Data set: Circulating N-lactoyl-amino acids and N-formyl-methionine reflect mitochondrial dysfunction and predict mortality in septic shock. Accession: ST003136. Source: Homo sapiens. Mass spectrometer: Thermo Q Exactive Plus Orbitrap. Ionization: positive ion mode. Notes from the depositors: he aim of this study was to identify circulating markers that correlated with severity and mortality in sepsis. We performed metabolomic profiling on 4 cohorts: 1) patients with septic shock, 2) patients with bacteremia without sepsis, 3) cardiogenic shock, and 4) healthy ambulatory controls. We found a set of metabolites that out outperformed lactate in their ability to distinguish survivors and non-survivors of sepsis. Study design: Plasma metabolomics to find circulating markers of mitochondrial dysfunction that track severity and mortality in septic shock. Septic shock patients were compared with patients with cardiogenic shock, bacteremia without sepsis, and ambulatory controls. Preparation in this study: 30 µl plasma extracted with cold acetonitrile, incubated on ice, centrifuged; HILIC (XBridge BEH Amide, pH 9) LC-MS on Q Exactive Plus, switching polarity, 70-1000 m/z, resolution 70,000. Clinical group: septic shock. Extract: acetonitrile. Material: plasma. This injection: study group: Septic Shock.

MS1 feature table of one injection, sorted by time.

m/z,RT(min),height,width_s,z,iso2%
279.132,3.06,3.7e5,9,1,-
181.061,3.06,2.8e5,12,1,-
423.105,3.06,1.8e5,18,1,-
359.124,3.06,1.7e5,23,1,-
346.259,3.06,7.8e4,15,-,-
386.124,3.06,7.3e4,22,-,-
214.069,3.06,5.6e4,10,-,-
430.162,3.06,5.5e4,34,-,-
295.106,3.06,5.4e4,6,-,-
581.239,3.06,5.1e4,19,-,-
199.001,3.08,4.2e5,27,1,37
257.149,3.08,3.3e5,12,1,-
99.055,3.08,1.2e5,93,-,-
157.975,3.08,7.4e4,23,-,-
149.071,3.08,7.1e4,15,-,-
273.084,3.08,6.6e4,7,-,-
190.107,3.08,5.8e4,10,-,-
188.092,3.08,5.7e4,10,-,-
286.215,3.08,5.7e4,10,-,-
235.108,3.10,1.1e6,6,1,-
218.081,3.10,2.3e5,7,-,-
174.103,3.10,1.7e5,7,-,-
75.055,3.10,1.6e5,29,-,-
305.197,3.10,1.3e5,7,-,-
441.124,3.10,9.6e4,5,-,-
398.078,3.10,7.5e4,7,-,-
224.029,3.12,9.6e5,21,-,-
175.002,3.12,9.0e5,6,-,-
425.069,3.12,2.5e5,6,-,-
233.092,3.12,1.9e5,6,-,-
104.992,3.12,1.6e5,10,-,-
200.054,3.12,8.8e4,6,-,-
130.065,3.12,7.4e4,9,-,-
379.194,3.14,8.1e5,7,1,-
749.515,3.14,6.1e5,9,1,-
226.069,3.14,2.6e5,5,-,-
429.113,3.14,2.2e5,12,-,-
138.043,3.14,1.5e5,6,-,-
182.104,3.14,1.2e5,4,-,-
357.212,3.14,9.2e4,7,-,-
101.071,3.14,7.4e4,89,-,-
445.087,3.14,7.3e4,6,-,-
414.300,3.14,6.9e4,35,-,-
176.071,3.14,5.8e4,5,-,-
481.218,3.14,5.7e4,12,-,-
360.274,3.16,7.9e5,14,1,-
257.113,3.16,7.6e5,7,-,-
138.055,3.16,3.0e5,8,-,-
600.346,3.16,2.7e5,9,-,-
402.285,3.16,2.1e5,10,-,-
251.102,3.16,1.5e5,10,-,-
81.045,3.16,1.4e5,90,-,-
403.179,3.16,1.3e5,10,-,-
267.009,3.16,1.3e5,7,-,-
191.107,3.18,1.3e6,27,1,-
113.034,3.18,7.1e5,6,-,-
274.201,3.18,5.9e5,11,1,-
396.162,3.18,5.3e5,6,-,-
80.948,3.18,4.6e5,5,-,-
188.071,3.18,3.8e5,11,-,-
303.108,3.18,2.7e5,6,-,-
186.076,3.18,1.9e5,6,-,-
370.172,3.20,1.1e6,9,-,-
498.208,3.20,3.4e5,13,-,-
177.074,3.20,2.7e5,6,-,-
158.118,3.20,1.5e5,6,-,-
152.022,3.22,1.0e6,9,-,-
307.065,3.22,7.8e5,6,-,-
114.147,3.22,4.7e5,13,-,-
170.092,3.22,2.0e5,14,-,-
306.170,3.22,1.8e5,8,-,-
225.270,3.22,1.7e5,6,-,-
358.258,3.24,1.4e6,12,1,-
113.404,3.24,9.6e5,13,-,-
113.984,3.24,6.9e5,6,-,-
99.043,3.24,4.2e5,10,-,-
86.071,3.24,3.9e5,6,-,-
179.107,3.24,3.3e5,29,-,-
420.124,3.24,2.9e5,5,-,-
155.093,3.24,2.1e5,12,-,-
86.070,3.24,1.2e5,7,-,-
114.735,3.26,4.5e5,7,-,-
112.050,3.26,4.1e5,12,-,-
194.007,3.26,2.1e5,7,-,-
370.208,3.26,1.5e5,15,-,-
339.141,3.28,8.3e5,10,1,-
227.140,3.28,7.5e5,10,-,-
371.167,3.28,3.8e5,8,-,-
227.239,3.28,3.7e5,7,-,-
208.133,3.28,2.7e5,10,-,-
114.733,3.30,9.7e5,10,-,-
402.176,3.30,6.4e5,23,-,-
86.071,3.30,4.7e5,6,-,-
226.082,3.30,4.4e5,14,-,-
302.196,3.30,4.0e5,12,-,-
227.008,3.30,3.5e5,8,-,-
258.108,3.30,1.2e5,13,-,-
199.001,3.30,1.2e5,7,-,-
113.405,3.32,5.0e5,7,-,-
82.945,3.32,1.6e5,5,-,-
284.185,3.34,7.1e5,10,-,-
330.227,3.34,6.8e5,14,1,-
279.131,3.34,6.6e5,7,-,-
114.057,3.34,6.4e5,10,-,-
124.087,3.34,4.3e5,90,-,-
425.189,3.34,4.2e5,5,-,-
272.185,3.34,2.9e5,14,-,-
356.192,3.34,1.5e5,5,-,-
71.048,3.34,1.4e5,15,-,-
167.070,3.35,1.4e5,8,-,-
180.088,3.37,4.7e5,10,-,-
255.145,3.37,2.4e5,8,-,-
113.985,3.37,2.0e5,7,-,-
356.243,3.37,1.0e5,5,-,-
122.096,3.39,4.0e5,7,-,-
328.212,3.39,3.0e5,13,-,-
79.006,3.39,1.1e5,7,-,-
758.569,3.39,1.0e5,8,-,-
96.044,3.39,7.7e4,10,-,-
720.850,3.39,7.7e4,6,-,-
211.071,3.41,1.6e5,7,-,-
114.128,3.41,1.4e5,7,-,-
97.028,3.41,1.4e5,7,-,-
79.228,3.41,1.2e5,5,-,-
220.137,3.41,7.9e4,7,-,-
351.066,3.41,6.2e4,6,-,-
248.128,3.41,5.8e4,6,-,-
229.082,3.43,3.3e5,7,-,-
160.133,3.43,2.8e5,10,-,-
133.050,3.43,2.0e5,7,-,-
156.077,3.43,1.3e5,10,-,-
205.034,3.43,5.2e4,13,-,-
181.061,3.45,7.4e5,8,1,-
257.149,3.45,6.2e5,8,1,-
91.054,3.45,4.2e5,6,-,-
139.050,3.45,2.9e5,10,-,-
157.061,3.45,1.7e5,8,-,-
251.103,3.45,1.5e5,10,-,-
212.074,3.45,1.1e5,8,-,-
278.069,3.45,8.7e4,8,-,-
196.097,3.45,7.9e4,7,-,-
152.057,3.45,7.3e4,6,-,-
83.086,3.45,7.1e4,5,-,-
156.138,3.45,7.0e4,6,-,-
175.054,3.45,6.7e4,8,-,-
232.027,3.45,5.2e4,9,-,-
125.164,3.47,4.2e5,5,-,-
159.051,3.47,2.1e5,8,-,-
259.093,3.47,1.8e5,9,-,-
240.071,3.47,1.7e5,18,-,-
176.128,3.47,1.4e5,4,-,-
224.128,3.47,1.3e5,15,-,-
121.040,3.47,1.3e5,10,-,-
79.450,3.47,1.3e5,7,-,-
179.147,3.47,1.2e5,4,-,-
318.227,3.47,1.2e5,9,-,-
111.055,3.47,1.1e5,19,-,-
361.274,3.47,1.1e5,10,-,-
127.073,3.47,1.0e5,7,-,-
188.092,3.47,6.5e4,31,-,-
165.076,3.47,5.6e4,10,-,-
89.035,3.47,5.5e4,15,-,-
164.092,3.47,5.2e4,9,-,-
128.143,3.49,5.8e5,6,1,-
376.096,3.52,6.0e5,17,1,-
377.145,3.52,2.1e5,10,-,-
404.301,3.52,1.2e5,10,-,-
149.071,3.52,1.1e5,11,-,-
323.196,3.52,8.7e4,16,-,-
206.102,3.52,6.9e4,10,-,-
228.033,3.52,6.7e4,10,-,-
603.293,3.54,5.6e5,5,1,-
621.303,3.54,3.4e5,6,1,-
583.324,3.54,1.7e5,5,-,-
601.335,3.54,1.2e5,5,-,-
638.330,3.54,1.2e5,5,-,-
174.113,3.54,8.8e4,16,-,-
303.086,3.54,6.5e4,9,-,-
150.113,3.56,1.3e6,7,1,-
126.066,3.56,1.2e6,7,1,-
163.042,3.56,1.0e6,8,1,4
133.072,3.56,2.8e5,8,-,-
133.032,3.56,1.9e5,10,-,-
581.309,3.56,1.8e5,5,-,-
102.128,3.56,1.7e5,7,-,-
583.255,3.56,1.5e5,6,1,-
599.319,3.56,1.1e5,6,-,-
99.067,3.56,5.2e4,13,-,-
298.115,3.58,5.0e5,8,1,-
154.072,3.58,4.1e5,10,-,-
579.293,3.58,3.0e5,5,-,-
597.303,3.58,3.0e5,5,-,-
158.118,3.58,2.1e5,8,-,-
528.317,3.58,1.5e5,6,-,-
402.285,3.58,1.3e5,18,-,-
206.045,3.58,1.2e5,6,-,-
285.027,3.58,1.0e5,8,-,-
244.093,3.58,9.8e4,7,-,-
142.061,3.58,8.1e4,25,-,-
443.057,3.58,7.3e4,6,-,-
